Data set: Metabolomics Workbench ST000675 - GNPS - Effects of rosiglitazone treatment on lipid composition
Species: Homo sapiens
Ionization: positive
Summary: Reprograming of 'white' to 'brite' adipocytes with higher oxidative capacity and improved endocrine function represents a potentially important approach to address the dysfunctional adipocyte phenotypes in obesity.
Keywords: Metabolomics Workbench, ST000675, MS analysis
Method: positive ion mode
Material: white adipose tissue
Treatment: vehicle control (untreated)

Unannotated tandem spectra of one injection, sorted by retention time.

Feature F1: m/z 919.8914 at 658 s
mzs <- c(620.5663, 604.5336, 618.5514, 606.5511, 619.5598, 603.5318, 617.5438, 605.5462, 622.5822, 646.5838)
intensities <- c(100, 41, 40, 32, 25, 19, 19, 18, 15, 13)

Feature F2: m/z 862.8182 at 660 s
mzs <- c(563.5362, 589.5499, 565.5516, 591.5660, 577.5160, 575.5002, 603.5303, 845.7938, 605.5480)
intensities <- c(100, 81, 53, 35, 30, 24, 16, 13, 9)

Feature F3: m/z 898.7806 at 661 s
mzs <- c(898.7756, 601.5135, 599.4960, 881.7557, 603.5267, 577.5176, 625.5182)
intensities <- c(100, 39, 32, 12, 4, 3, 2)

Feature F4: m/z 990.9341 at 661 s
mzs <- c(990.9313, 102.1288, 88.1150, 651.5294, 623.5094, 74.0984, 908.7741, 645.6137)
intensities <- c(100, 22, 2, 1, 1, 1, 1, 1)

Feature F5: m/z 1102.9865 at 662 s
mzs <- c(1102.9861, 829.7240, 549.4857, 575.4999, 573.4855, 601.5146, 577.5172, 547.4679, 523.4698, 857.7539)
intensities <- c(100, 26, 22, 22, 15, 14, 13, 13, 11, 8)

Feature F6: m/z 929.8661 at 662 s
mzs <- c(630.5463, 632.5686, 629.5475, 602.5190, 912.8057, 601.5192, 631.5627, 604.5392, 603.5319, 628.5381)
intensities <- c(100, 64, 53, 52, 32, 30, 24, 22, 17, 13)

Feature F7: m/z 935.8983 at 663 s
mzs <- c(635.5861, 636.5906, 634.5803, 605.5398, 606.5458, 633.5721, 604.5355, 607.5547, 608.5568, 637.5997)
intensities <- c(100, 93, 78, 62, 59, 43, 30, 20, 16, 16)

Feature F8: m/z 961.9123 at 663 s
mzs <- c(662.6081, 661.6025, 663.6172, 603.5246, 664.6206, 604.5294, 660.5954, 602.5187, 944.8580, 632.5634)
intensities <- c(100, 81, 57, 56, 49, 46, 40, 32, 24, 16)

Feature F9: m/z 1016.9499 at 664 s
mzs <- c(1016.9490, 102.1291, 88.1134, 671.6348, 999.8881, 999.8652, 717.6174, 762.7283, 651.5307, 719.6216)
intensities <- c(100, 15, 5, 1, 1, 1, 1, 1, 1, 1)

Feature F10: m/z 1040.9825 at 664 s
mzs <- c(1040.9810, 784.7449, 758.7348, 760.7524, 786.7674, 802.7639, 522.5217, 1023.8994, 756.7214, 776.7427)
intensities <- c(100, 34, 22, 14, 13, 4, 4, 4, 3, 2)

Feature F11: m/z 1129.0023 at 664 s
mzs <- c(1129.0032, 855.7394, 575.5015, 601.5167, 577.5170, 573.4857, 599.5013, 829.7233, 857.7565, 549.4866)
intensities <- c(100, 72, 36, 25, 22, 21, 19, 15, 10, 9)

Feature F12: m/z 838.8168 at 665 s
mzs <- c(565.5514, 838.8112, 551.4989, 821.7886, 593.5812, 537.5190)
intensities <- c(100, 26, 14, 10, 9, 9)

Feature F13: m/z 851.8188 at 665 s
mzs <- c(578.5178, 577.5153, 552.5034, 551.4980, 550.4865, 606.5503, 580.5348)
intensities <- c(100, 49, 48, 30, 8, 4, 4)

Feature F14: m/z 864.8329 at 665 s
mzs <- c(591.5670, 565.5516, 864.8265, 577.5169, 847.8055, 563.5369, 593.5833, 619.5991, 605.5449, 579.5265)
intensities <- c(100, 90, 35, 28, 14, 14, 7, 5, 4, 4)

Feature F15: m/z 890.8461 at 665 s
mzs <- c(591.5650, 890.8369, 603.5306, 617.5827, 605.5403, 873.8204, 619.5978, 604.5350, 589.5472, 563.5355)
intensities <- c(100, 39, 18, 11, 9, 9, 8, 6, 5, 5)

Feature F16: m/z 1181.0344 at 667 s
mzs <- c(1181.0295, 881.7518, 601.5148, 883.7673, 599.4989, 603.5303, 1164.0054, 863.7404, 907.7643)
intensities <- c(100, 74, 37, 28, 23, 21, 4, 4, 3)

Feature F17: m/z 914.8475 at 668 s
mzs <- c(601.5151, 629.5465, 573.4825, 575.5055, 615.5275, 617.5481, 631.5643, 657.5789, 603.5314, 897.7997)
intensities <- c(100, 37, 18, 14, 14, 13, 11, 11, 10, 8)

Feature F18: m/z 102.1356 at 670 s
mzs <- c(58.0690, 60.0490, 74.0998, 60.0847, 72.0837)
intensities <- c(100, 91, 72, 52, 20)

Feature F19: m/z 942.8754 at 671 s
mzs <- c(942.8706, 645.6146, 671.6297, 643.5983, 925.8525, 669.6126, 573.4844, 575.4977, 601.5117, 661.6110)
intensities <- c(100, 57, 39, 29, 29, 15, 6, 5, 4, 3)

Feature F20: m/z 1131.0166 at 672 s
mzs <- c(1131.0176, 577.5160, 857.7546, 575.5005, 601.5165, 603.5313, 549.4854, 551.5008, 831.7390, 1113.9912)
intensities <- c(100, 55, 48, 45, 40, 23, 12, 12, 10, 8)

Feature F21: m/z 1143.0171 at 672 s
mzs <- c(1143.0176, 869.7506, 843.7368, 577.5161, 575.5036, 601.5162, 589.5175, 603.5270, 855.7296, 883.7817)
intensities <- c(100, 31, 13, 11, 11, 10, 6, 6, 6, 5)

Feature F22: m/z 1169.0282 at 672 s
mzs <- c(1169.0306, 869.7547, 895.7668, 601.5121, 615.5281, 613.5146, 871.7650, 589.5169, 577.5148, 587.5040)
intensities <- c(100, 31, 20, 10, 8, 7, 6, 5, 5, 5)

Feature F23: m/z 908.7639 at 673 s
mzs <- c(607.5622, 635.5915, 523.4693, 908.7645, 663.6285, 579.5325, 606.5463, 551.5012, 608.5640, 609.5702)
intensities <- c(100, 85, 39, 34, 32, 23, 21, 19, 13, 8)

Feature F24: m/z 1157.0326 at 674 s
mzs <- c(1157.0308, 601.5147, 857.7523, 883.7678, 577.5150, 603.5303, 575.5000, 1140.0084, 605.5457, 839.7415)
intensities <- c(100, 70, 50, 45, 45, 36, 27, 7, 6, 4)

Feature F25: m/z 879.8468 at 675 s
mzs <- c(606.5483, 578.5187, 580.5332, 579.5264, 605.5432, 577.5137, 604.5339, 862.7902)
intensities <- c(100, 96, 87, 66, 56, 45, 13, 6)

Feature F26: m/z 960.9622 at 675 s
mzs <- c(661.6071, 603.5306, 575.4996, 663.6238, 687.6234, 659.5938, 689.6398, 631.5639, 633.5783, 577.5154)
intensities <- c(100, 70, 65, 63, 62, 23, 21, 14, 8, 7)

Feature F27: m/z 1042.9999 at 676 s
mzs <- c(1042.9873, 786.7642, 760.7475, 522.5242, 804.7795, 778.7606, 504.5071, 758.7327, 74.0988, 540.5321)
intensities <- c(100, 35, 22, 4, 4, 4, 3, 3, 2, 2)

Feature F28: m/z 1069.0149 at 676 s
mzs <- c(1069.0126, 786.7620, 812.7767, 784.7463, 804.7722, 814.7950, 788.7797, 522.5189, 840.8044, 504.5090)
intensities <- c(100, 63, 17, 10, 6, 6, 5, 5, 3, 3)

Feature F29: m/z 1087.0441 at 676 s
mzs <- c(1070.0197, 787.7678, 813.7816, 786.7657, 785.7531, 575.4986, 829.7182, 561.5211, 563.5378)
intensities <- c(100, 24, 11, 9, 8, 7, 6, 6, 5)

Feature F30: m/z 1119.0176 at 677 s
mzs <- c(1119.0159, 577.5158, 563.5010, 845.7533, 565.5152, 589.5146, 551.5021, 575.4984, 603.5291, 591.5284)
intensities <- c(100, 21, 16, 13, 12, 12, 8, 7, 7, 6)

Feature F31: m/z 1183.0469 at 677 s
mzs <- c(1183.0459, 883.7678, 601.5146, 603.5308, 605.5461, 885.7820, 599.4999, 881.7507, 909.7836, 865.7581)
intensities <- c(100, 60, 46, 33, 8, 8, 8, 8, 5, 4)

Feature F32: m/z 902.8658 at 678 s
mzs <- c(603.5291, 605.5443, 601.5155, 885.7821, 602.5198, 604.5370, 629.5475)
intensities <- c(100, 29, 28, 12, 10, 5, 5)

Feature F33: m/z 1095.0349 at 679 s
mzs <- c(1095.0233, 812.7791, 840.8080, 814.7958, 838.7968, 866.8296, 782.7330, 810.7656, 868.8378, 754.7033)
intensities <- c(100, 48, 37, 26, 20, 10, 9, 7, 7, 5)

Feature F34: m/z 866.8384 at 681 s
mzs <- c(866.8259, 593.5818, 621.6142, 565.5479, 262.2518, 579.5319, 584.5717, 849.8211, 264.2666, 612.6080)
intensities <- c(100, 40, 16, 11, 9, 5, 5, 5, 4, 4)

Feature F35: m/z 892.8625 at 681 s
mzs <- c(593.5815, 619.5982, 621.6136, 591.5650, 647.6288, 875.8311, 605.5450, 577.5146, 563.5369, 549.4824)
intensities <- c(100, 74, 36, 35, 31, 18, 18, 15, 10, 8)

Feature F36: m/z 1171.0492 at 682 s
mzs <- c(1171.0482, 615.5303, 897.7850, 871.7692, 601.5145, 603.5301, 577.5157, 589.5140, 591.5329, 617.5504)
intensities <- c(100, 21, 20, 18, 13, 10, 9, 7, 6, 4)

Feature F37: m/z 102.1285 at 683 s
mzs <- c(102.1298, 60.0488, 58.0694, 74.0998, 60.0846, 72.0828, 57.0738)
intensities <- c(100, 28, 26, 18, 12, 8, 1)

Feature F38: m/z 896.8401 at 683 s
mzs <- c(599.5002, 879.7316, 597.4845, 601.5169, 575.5025, 623.5757, 623.4956)
intensities <- c(100, 49, 27, 26, 15, 7, 5)

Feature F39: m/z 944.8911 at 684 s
mzs <- c(944.8811, 647.6286, 645.6119, 671.6287, 673.6423, 927.8641, 575.4976, 601.5125, 88.1140, 603.5245)
intensities <- c(100, 80, 77, 42, 41, 24, 15, 11, 7, 4)

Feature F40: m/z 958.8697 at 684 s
mzs <- c(958.8694, 659.5890, 661.6002, 601.5172, 603.5282, 102.1291, 631.5573, 941.8567, 687.6210, 685.6038)
intensities <- c(100, 21, 11, 7, 6, 5, 4, 2, 2, 2)

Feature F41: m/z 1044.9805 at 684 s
mzs <- c(1044.9880, 788.7791, 760.7557, 806.7946, 88.1148, 550.5616, 816.8080, 778.7595, 504.5132, 1027.7206)
intensities <- c(100, 22, 7, 4, 3, 3, 2, 2, 2, 1)

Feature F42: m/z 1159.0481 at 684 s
mzs <- c(1159.0448, 603.5305, 577.5155, 885.7843, 605.5460, 859.7678, 601.5150, 575.5000, 1142.0127, 857.7523)
intensities <- c(100, 70, 51, 21, 19, 16, 12, 9, 8, 7)

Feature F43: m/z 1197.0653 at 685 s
mzs <- c(1197.0592, 897.7852, 615.5320, 603.5330, 601.5156, 923.7993, 617.5460, 605.5432, 895.7733, 879.7784)
intensities <- c(100, 24, 11, 9, 5, 5, 4, 3, 3, 2)

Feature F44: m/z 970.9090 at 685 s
mzs <- c(671.6275, 673.6450, 953.8804, 601.5126, 699.6580, 697.6454, 88.1139)
intensities <- c(100, 99, 31, 17, 17, 11, 5)

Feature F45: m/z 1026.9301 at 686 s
mzs <- c(1026.9342, 729.6688, 1009.9142, 599.5007, 727.6550, 703.6520, 627.5319, 603.5308, 701.6490, 731.6824)
intensities <- c(100, 23, 11, 10, 8, 3, 3, 3, 2, 2)

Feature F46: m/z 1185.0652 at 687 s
mzs <- c(1185.0636, 603.5310, 601.5150, 885.7833, 605.5464, 883.7689, 911.7924, 629.5450, 1168.0399, 631.5613)
intensities <- c(100, 49, 30, 29, 26, 9, 6, 5, 5, 5)

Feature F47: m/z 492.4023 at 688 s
mzs <- c(102.1291, 492.4008, 363.1692, 475.1930, 456.1615)
intensities <- c(100, 53, 17, 12, 6)

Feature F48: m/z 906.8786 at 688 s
mzs <- c(605.5433, 607.5561, 606.5503, 604.5336, 633.5831, 577.5126, 603.5272, 635.6243, 579.5273, 889.8070)
intensities <- c(100, 87, 48, 29, 24, 16, 8, 5, 5, 5)

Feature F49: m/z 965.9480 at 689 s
mzs <- c(692.6448, 665.6309, 691.6443, 579.5207, 666.6342, 664.6251, 578.5207, 580.5237, 663.6172, 690.6454)
intensities <- c(100, 85, 83, 75, 67, 58, 46, 44, 35, 34)

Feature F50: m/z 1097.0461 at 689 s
mzs <- c(1097.0447, 814.7935, 840.8101, 842.8202, 868.8416, 812.7744, 816.8163, 784.7504, 756.7151, 264.2679)
intensities <- c(100, 40, 36, 23, 10, 8, 5, 4, 3, 3)

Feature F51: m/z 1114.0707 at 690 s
mzs <- c(1097.0487, 840.8089, 814.7926, 842.8232, 868.8391, 1114.0641, 812.7770, 816.8099, 784.7514, 756.7150)
intensities <- c(100, 41, 40, 25, 14, 9, 7, 6, 5, 4)

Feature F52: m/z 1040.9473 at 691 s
mzs <- c(1040.9501, 743.6864, 741.6693, 601.5132, 1023.9261, 715.6562, 713.6402, 627.5347, 629.5457, 603.5318)
intensities <- c(100, 18, 18, 12, 8, 3, 2, 2, 2, 2)

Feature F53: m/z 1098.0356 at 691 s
mzs <- c(1098.0422, 841.8140, 815.7994, 843.8267, 869.8439, 840.8130, 814.7993, 817.8132, 842.8258, 868.8416)
intensities <- c(100, 30, 24, 20, 13, 9, 8, 5, 5, 5)

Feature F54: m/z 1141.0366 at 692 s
mzs <- c(1141.0422, 1124.0708, 841.8141, 869.8423, 867.8209, 601.5161, 843.8319, 575.5013, 840.8144, 868.8433)
intensities <- c(100, 70, 50, 41, 36, 34, 21, 16, 15, 11)

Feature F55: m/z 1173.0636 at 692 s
mzs <- c(1173.0635, 603.5298, 899.8005, 591.5316, 617.5447, 605.5466, 873.7839, 577.5156, 871.7671, 615.5321)
intensities <- c(100, 14, 10, 9, 8, 7, 7, 5, 5, 5)

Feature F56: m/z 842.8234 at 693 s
mzs <- c(842.8223, 264.2666, 586.5897, 545.4525, 547.4714, 825.6981, 614.6146, 597.4794, 236.2367, 599.4936)
intensities <- c(100, 14, 12, 8, 6, 4, 4, 3, 3, 3)

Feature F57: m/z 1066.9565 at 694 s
mzs <- c(1066.9629, 769.7017, 1049.9335, 599.4998, 767.6820, 601.5126, 771.7179, 1031.9009, 689.6424, 681.5811)
intensities <- c(100, 18, 14, 9, 7, 3, 3, 2, 2, 1)

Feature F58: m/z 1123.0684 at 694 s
mzs <- c(840.8088, 868.8361, 866.8243, 842.8216, 894.8542, 782.7333, 612.6028, 838.7944, 262.2531, 754.7067)
intensities <- c(100, 92, 73, 53, 20, 18, 14, 11, 9, 8)

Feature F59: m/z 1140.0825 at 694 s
mzs <- c(1123.0583, 868.8418, 840.8094, 866.8258, 842.8250, 1140.0776, 894.8544, 782.7372, 838.7880, 586.5872)
intensities <- c(100, 59, 59, 51, 41, 16, 15, 13, 7, 7)

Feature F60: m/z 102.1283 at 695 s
mzs <- c(102.1294, 58.0691, 60.0484, 74.0994, 60.0841, 72.0829)
intensities <- c(100, 25, 25, 19, 14, 5)

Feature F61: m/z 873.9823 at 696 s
mzs <- c(576.5045, 600.5053, 575.5010, 856.7418, 574.4878, 602.5199, 599.4998, 573.4852, 601.5165, 578.5176)
intensities <- c(100, 60, 53, 44, 41, 32, 28, 21, 16, 10)

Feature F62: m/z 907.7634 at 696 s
mzs <- c(907.7678, 606.5498, 605.5455, 608.5649, 607.5594, 634.5862, 578.5212, 604.5367, 633.5796, 577.5153)
intensities <- c(100, 31, 18, 16, 15, 6, 5, 4, 3, 3)

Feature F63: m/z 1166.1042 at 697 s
mzs <- c(868.8415, 866.8242, 1149.0779, 894.8572, 892.8423, 780.7109, 808.7573, 612.6031, 864.8154, 262.2518)
intensities <- c(100, 86, 85, 62, 56, 15, 14, 11, 9, 7)

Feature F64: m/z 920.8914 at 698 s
mzs <- c(920.8841, 647.6307, 621.6139, 649.6457, 675.6606, 903.8669, 577.5155, 549.4839, 619.6030, 591.5682)
intensities <- c(100, 100, 90, 41, 27, 20, 15, 11, 9, 8)

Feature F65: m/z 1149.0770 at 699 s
mzs <- c(868.8429, 866.8307, 894.8663, 892.8405, 780.7126, 612.5983, 870.8505, 591.5382, 847.7733, 262.2530)
intensities <- c(100, 98, 75, 73, 43, 24, 17, 17, 13, 12)

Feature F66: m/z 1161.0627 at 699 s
mzs <- c(1161.0638, 605.5465, 603.5305, 577.5150, 887.7998, 859.7651, 579.5303, 607.5601, 1144.0381, 861.7862)
intensities <- c(100, 51, 31, 24, 10, 9, 8, 5, 5, 3)

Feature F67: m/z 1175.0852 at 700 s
mzs <- c(1175.0735, 894.8544, 892.8409, 806.7311, 873.7793, 605.5471, 591.5294, 612.6003, 619.5678, 875.7917)
intensities <- c(100, 43, 37, 7, 6, 6, 6, 5, 5, 4)

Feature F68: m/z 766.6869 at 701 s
mzs <- c(766.6806, 493.4203, 577.5133, 521.4543, 549.4801, 467.4104, 495.4329, 749.6549, 523.4706, 493.3785)
intensities <- c(100, 29, 26, 24, 22, 22, 10, 6, 5, 4)

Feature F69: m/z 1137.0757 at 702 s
mzs <- c(854.8210, 1137.0754, 880.8448, 882.8600, 856.8458, 782.7344, 600.6047, 598.5902, 262.2531, 852.8163)
intensities <- c(100, 88, 66, 48, 42, 23, 11, 10, 8, 7)

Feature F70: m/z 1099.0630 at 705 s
mzs <- c(1099.0535, 842.8303, 816.8058, 870.8622, 844.8371, 860.8368, 834.8145, 786.7598, 758.7307, 898.8818)
intensities <- c(100, 37, 14, 8, 8, 5, 5, 4, 4, 3)

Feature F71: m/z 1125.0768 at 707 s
mzs <- c(1125.0798, 868.8419, 842.8271, 870.8546, 840.8118, 844.8393, 784.7464, 896.8731, 756.7217, 586.5880)
intensities <- c(100, 71, 52, 32, 16, 8, 7, 7, 6, 6)

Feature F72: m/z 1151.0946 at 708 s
mzs <- c(868.8423, 1151.0974, 894.8579, 896.8769, 870.8604, 866.8283, 612.6058, 782.7397, 264.2690, 262.2531)
intensities <- c(100, 89, 49, 24, 24, 15, 13, 6, 6, 5)

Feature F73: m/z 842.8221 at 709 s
mzs <- c(842.8225, 264.2675, 586.5886, 545.4532, 547.4702, 825.6893, 599.5008, 597.4836, 614.6216, 571.4670)
intensities <- c(100, 14, 14, 11, 8, 7, 5, 5, 4, 4)

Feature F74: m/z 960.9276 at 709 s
mzs <- c(661.6292, 603.5289, 687.6338, 663.6476, 102.1293, 689.6669, 575.4984, 943.8955, 659.5932, 577.5123)
intensities <- c(100, 25, 17, 17, 14, 11, 10, 8, 8, 6)

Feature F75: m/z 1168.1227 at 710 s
mzs <- c(868.8411, 1151.0933, 894.8547, 870.8541, 896.8663, 866.8245, 782.7301, 612.6024, 614.6190, 810.7615)
intensities <- c(100, 84, 57, 33, 31, 17, 11, 7, 6, 5)

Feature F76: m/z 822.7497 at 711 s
mzs <- c(822.7446, 549.4838, 523.4686, 577.5138, 551.4962, 521.4510)
intensities <- c(100, 71, 39, 35, 16, 3)

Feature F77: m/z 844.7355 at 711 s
mzs <- c(844.7299, 547.4664, 573.4822, 599.4974, 827.7040, 545.4533, 549.4828, 601.5159, 571.4732, 575.4916)
intensities <- c(100, 39, 21, 16, 12, 9, 8, 6, 5, 2)

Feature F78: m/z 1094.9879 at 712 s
mzs <- c(1094.9901, 797.7352, 1077.9727, 599.5050, 795.7211, 689.6340, 799.7200, 601.5159, 601.4943, 771.7219)
intensities <- c(100, 18, 15, 10, 7, 3, 2, 2, 2, 1)

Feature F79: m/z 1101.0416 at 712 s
mzs <- c(1101.0508, 844.8397, 88.1138, 1083.9442, 862.8421, 577.5182, 816.8091, 102.1280, 603.5214, 549.4746)
intensities <- c(100, 14, 5, 4, 2, 2, 2, 2, 2, 1)

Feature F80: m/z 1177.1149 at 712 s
mzs <- c(894.8553, 1177.0977, 896.8719, 892.8420, 612.6008, 808.7491, 614.6171, 262.2525)
intensities <- c(100, 50, 32, 13, 9, 8, 6, 5)

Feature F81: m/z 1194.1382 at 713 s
mzs <- c(894.8544, 1177.1042, 896.8699, 892.8420, 808.7484, 612.6036, 614.6179)
intensities <- c(100, 50, 41, 14, 9, 8, 6)

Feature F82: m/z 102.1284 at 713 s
mzs <- c(102.1292, 60.0482, 58.0689, 74.0992, 60.0850, 72.0839)
intensities <- c(100, 31, 26, 21, 14, 5)

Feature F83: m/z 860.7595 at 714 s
mzs <- c(860.7654, 563.4984, 561.4844, 601.5111, 575.5035, 587.4994, 589.5139, 603.5335, 843.7433, 573.4782)
intensities <- c(100, 27, 26, 22, 15, 12, 8, 6, 5, 2)

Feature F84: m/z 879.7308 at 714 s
mzs <- c(879.7386, 606.5487, 578.5199, 580.5315, 579.5258, 605.5447, 577.5161, 604.5363, 862.7927, 597.4785)
intensities <- c(100, 23, 23, 20, 17, 14, 12, 3, 1, 1)

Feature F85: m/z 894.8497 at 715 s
mzs <- c(894.8491, 88.1132, 612.6065, 262.2517, 597.4896, 599.5024, 614.6193, 877.7260, 264.2683, 573.4854)
intensities <- c(100, 10, 6, 5, 5, 5, 4, 4, 4, 1)

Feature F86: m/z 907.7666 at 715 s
mzs <- c(907.7712, 606.5474, 605.5479, 608.5648, 607.5561, 634.5942, 604.5352, 625.5208, 633.5809, 634.5615)
intensities <- c(100, 16, 10, 9, 8, 3, 2, 2, 2, 1)

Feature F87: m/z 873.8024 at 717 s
mzs <- c(576.5035, 600.5036, 575.5004, 856.7427, 574.4877, 602.5195, 599.4995, 573.4836, 601.5132, 578.5188)
intensities <- c(100, 58, 54, 41, 40, 31, 27, 21, 15, 11)

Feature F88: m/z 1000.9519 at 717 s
mzs <- c(701.6750, 1000.9388, 983.9286, 603.5300, 673.6449, 703.6912, 715.6579, 631.5627)
intensities <- c(100, 92, 14, 12, 10, 9, 4, 4)

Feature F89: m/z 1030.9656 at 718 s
mzs <- c(1030.9642, 731.6857, 603.5297, 733.7012, 575.5005, 757.6990, 759.7156, 631.5595, 729.6710, 703.6501)
intensities <- c(100, 37, 17, 9, 8, 7, 4, 3, 2, 2)

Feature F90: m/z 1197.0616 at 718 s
mzs <- c(1197.0669, 1180.1223, 897.7864, 897.8723, 896.8703, 895.8566, 895.7654, 899.8125, 603.5258)
intensities <- c(100, 71, 32, 23, 8, 5, 5, 4, 3)

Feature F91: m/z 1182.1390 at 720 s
mzs <- c(882.8584, 1165.1096, 880.8425, 1182.1306, 884.8828, 910.8926, 908.8691, 810.7504, 600.6097, 894.8557)
intensities <- c(100, 73, 31, 28, 18, 10, 10, 9, 8, 7)

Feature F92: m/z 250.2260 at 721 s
mzs <- c(250.2284, 208.1807, 166.1345, 124.0886, 83.0622, 107.0567, 165.1205, 192.1427, 84.0839, 172.9783)
intensities <- c(100, 70, 56, 48, 9, 7, 5, 5, 5, 5)

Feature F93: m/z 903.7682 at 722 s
mzs <- c(604.5342, 603.5298, 602.5186, 606.5484, 605.5427, 601.5142, 886.7886)
intensities <- c(100, 56, 14, 12, 8, 7, 7)

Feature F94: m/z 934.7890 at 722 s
mzs <- c(934.7880, 635.5899, 633.5777, 605.5425, 634.5825, 661.6110, 604.5303, 577.5187, 603.5347, 607.5471)
intensities <- c(100, 94, 72, 62, 40, 38, 30, 28, 21, 16)

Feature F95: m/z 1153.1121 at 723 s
mzs <- c(1153.1101, 870.8588, 896.8722, 868.8452, 898.8862, 614.6184, 888.8682, 784.7407, 872.8715, 264.2682)
intensities <- c(100, 59, 35, 18, 7, 6, 5, 4, 4, 3)

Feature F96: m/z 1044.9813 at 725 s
mzs <- c(1044.9797, 745.7014, 603.5309, 717.6674, 631.5604, 747.7188, 771.7179, 575.5011, 773.7316, 659.5945)
intensities <- c(100, 47, 21, 5, 5, 4, 4, 3, 2, 2)

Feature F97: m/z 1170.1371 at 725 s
mzs <- c(1153.1093, 870.8569, 896.8694, 868.8422, 1170.1320, 614.6180, 784.7465, 898.8854, 264.2671)
intensities <- c(100, 68, 42, 28, 12, 7, 7, 6, 4)

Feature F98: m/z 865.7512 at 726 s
mzs <- c(592.5344, 566.5181, 578.5167, 565.5140, 591.5308, 564.5085, 577.5181, 563.4897, 606.5499, 88.1143)
intensities <- c(100, 82, 64, 52, 51, 23, 19, 16, 14, 9)

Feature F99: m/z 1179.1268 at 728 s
mzs <- c(896.8730, 1179.1233, 894.8555, 898.8916, 810.7628, 614.6220, 612.6052, 264.2671)
intensities <- c(100, 88, 44, 17, 10, 9, 5, 4)

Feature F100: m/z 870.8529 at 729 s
mzs <- c(573.4857, 599.4999, 575.5004, 853.7252, 597.4854, 870.8557, 571.4680, 549.4839, 614.6235, 835.7105)
intensities <- c(100, 53, 45, 43, 35, 27, 18, 7, 6, 5)
